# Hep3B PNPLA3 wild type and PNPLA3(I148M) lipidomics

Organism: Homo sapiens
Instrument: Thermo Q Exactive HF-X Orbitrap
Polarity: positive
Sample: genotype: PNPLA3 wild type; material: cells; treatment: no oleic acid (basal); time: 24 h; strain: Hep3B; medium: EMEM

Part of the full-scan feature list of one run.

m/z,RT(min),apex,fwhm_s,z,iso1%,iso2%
878.6989,17.48,4.7e5,41,-,-,-
1310.1673,17.49,2.5e6,5,1,92,59
1246.1617,17.49,2.4e6,6,1,93,42
1288.1119,17.49,2.0e6,6,1,97,37
673.5737,17.49,9.6e5,6,-,-,-
600.6076,17.51,9.7e5,6,1,57,-
640.6013,17.51,6.4e5,4,1,59,-
269.2262,17.52,5.4e6,5,1,21,-
694.6340,17.52,7.2e5,8,1,57,-
826.7135,17.54,8.7e5,7,1,56,-
383.3305,17.54,5.1e5,5,-,-,-
995.9112,17.55,7.0e5,6,1,62,-
634.6495,17.58,3.8e6,5,1,44,10
656.6314,17.58,8.5e5,5,1,38,-
678.6874,17.58,4.8e5,5,-,-,-
647.5584,17.60,1.7e6,6,1,43,-
642.6029,17.61,8.5e5,6,1,48,-
662.6443,17.63,1.4e6,5,-,-,-
644.6339,17.63,9.7e5,5,-,-,-
645.6347,17.63,7.2e5,5,1,28,-
854.6595,17.64,1.2e6,6,1,55,20
894.6939,17.66,1.4e6,25,1,61,-
816.6519,17.67,4.8e5,8,1,60,-
676.6602,17.69,3.0e6,5,1,47,13
698.6423,17.69,2.8e6,6,1,56,10
658.6492,17.69,2.1e6,5,1,47,18
720.6969,17.69,5.8e5,5,1,48,-
822.6732,17.70,2.1e6,34,-,-,-
608.6340,17.72,5.8e6,5,1,45,9
630.6161,17.72,1.1e6,6,1,54,-
652.6742,17.72,5.6e5,5,1,54,-
673.6302,17.73,7.2e5,6,-,-,-
823.6765,17.75,1.2e6,30,1,33,-
638.6472,17.76,8.0e5,6,1,46,-
1030.8044,17.80,6.9e5,12,1,68,30
271.1514,17.84,1.3e6,173,-,-,-
679.5706,17.84,4.7e5,9,1,58,-
656.6278,17.87,1.6e6,6,1,51,-
1203.3344,17.87,1.5e6,5,1,82,65
1202.3343,17.87,1.1e6,5,-,-,-
